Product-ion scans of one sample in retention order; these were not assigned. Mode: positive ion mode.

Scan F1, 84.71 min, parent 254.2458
100.1274	25
114.0374	19
137.0993	6
139.1675	7
142.1780	4
150.9966	4
154.2023	9
156.1074	5
169.1584	4
194.2014	33
195.1815	100
196.0714	19
198.1050	5
208.2102	11
210.2607	7
212.1586	21
218.2070	14
219.2259	11
225.1335	4
226.2826	5
236.2378	68
237.1892	40

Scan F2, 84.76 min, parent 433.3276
95.0861	1
98.9839	100
109.1006	2
123.1167	1
133.0849	2
136.9982	1
149.0227	4
197.0778	1
208.9521	25
210.9492	32
212.9462	4
320.9179	6
322.9157	4

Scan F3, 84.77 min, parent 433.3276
85.1062	22
127.1519	41
141.1049	50
149.0342	13
209.0184	10
211.1230	11
275.2122	52
289.1935	78
293.1324	11
307.2565	16
319.0749	14
320.9609	100
322.0080	10
322.9575	87
324.1112	7
345.1692	13
373.4138	7
375.4144	8
389.4719	6
397.3948	10
415.3454	50
416.3683	31

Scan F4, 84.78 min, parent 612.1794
149.0444	24
167.0549	9
221.0835	31
222.0839	8
223.0798	13
239.0940	22
240.0945	6
241.0907	8
281.0506	13
283.0469	8
285.0087	30
286.0085	13
287.0061	24
299.0609	22
300.0612	10
301.0580	18
355.0688	62
356.0693	36
357.0664	100
402.9817	12
417.0332	13
420.9914	9

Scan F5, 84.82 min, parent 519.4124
249.1625	5
281.1368	6
327.2243	7
369.1482	7
379.4082	6
387.4061	5
403.3602	6
429.3447	4
431.1475	7
435.4521	6
442.3136	5
443.4796	5
445.4320	11
457.4264	5
459.3313	16
460.3127	8
461.3191	34
475.3434	6
483.4580	16
501.3682	100
502.3625	13
503.1636	13

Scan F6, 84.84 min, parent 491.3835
195.1526	4
211.1003	5
279.2729	5
293.3033	4
341.1804	4
345.3278	7
369.3977	4
401.3555	6
403.3427	11
406.0678	5
417.3485	13
429.5243	6
431.5063	30
433.3004	11
435.3740	5
445.5352	13
450.3801	5
455.4281	19
463.5394	4
473.5150	100
474.4504	30
483.0182	17

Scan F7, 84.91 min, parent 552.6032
296.3406	45
297.3042	10
313.1994	12
496.3105	21
534.6533	100
535.6230	81

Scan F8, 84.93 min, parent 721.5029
221.2361	2
291.2296	3
353.4256	3
397.3882	3
540.2536	3
579.5611	6
596.4180	3
607.6664	4
637.5583	4
648.8381	3
661.7244	6
662.7292	10
663.6499	17
664.6560	4
678.5692	3
687.1777	5
687.9591	3
699.5111	3
703.6294	5
704.8768	35
705.6354	100
706.5610	5

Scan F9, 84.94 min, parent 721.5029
90.0608	6
91.0605	6
95.0853	7
151.1532	5
184.0727	100
185.0751	12
289.1763	6
489.7948	7
515.5181	6
599.9711	7

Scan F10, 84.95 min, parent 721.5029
184.1460	17
437.3752	11
465.3667	12
479.0195	12
520.8250	15
529.5376	10
549.6829	11
574.7670	10
575.5232	13
595.3726	19
597.6390	15
617.5222	12
627.4180	11
658.7206	11
661.5991	55
663.6224	22
685.6587	20
686.7539	18
702.9657	68
703.7651	100
704.7635	53
705.5576	20

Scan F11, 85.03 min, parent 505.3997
283.2584	14
343.3055	5
345.3477	5
357.2611	5
379.3254	6
385.1664	10
391.3089	7
406.3502	7
417.2284	7
420.4078	6
429.4111	6
431.2963	6
433.4799	6
443.3414	8
445.1357	21
447.2634	9
459.5046	5
469.5665	8
473.4483	8
487.4474	100
488.3611	20
496.9879	28

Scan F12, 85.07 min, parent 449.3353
99.0391	15
141.1667	48
142.1750	41
143.1589	14
289.2320	30
290.1410	68
291.2319	71
308.1979	24
309.1522	27
361.3897	5
369.4315	4
387.1941	4
389.4169	21
391.2810	14
403.3643	7
405.2752	6
413.4221	9
421.4573	4
431.3659	100
432.3680	24
433.1568	33
440.9532	7

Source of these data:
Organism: Homo sapiens
Acquired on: LTQ Orbitrap Velos
This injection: time: 48 h; treatment: icMERS-CoV infection; method: lipidomics LC-MS/MS, HSST3 column, positive mode; material: primary lung fibroblasts
Study: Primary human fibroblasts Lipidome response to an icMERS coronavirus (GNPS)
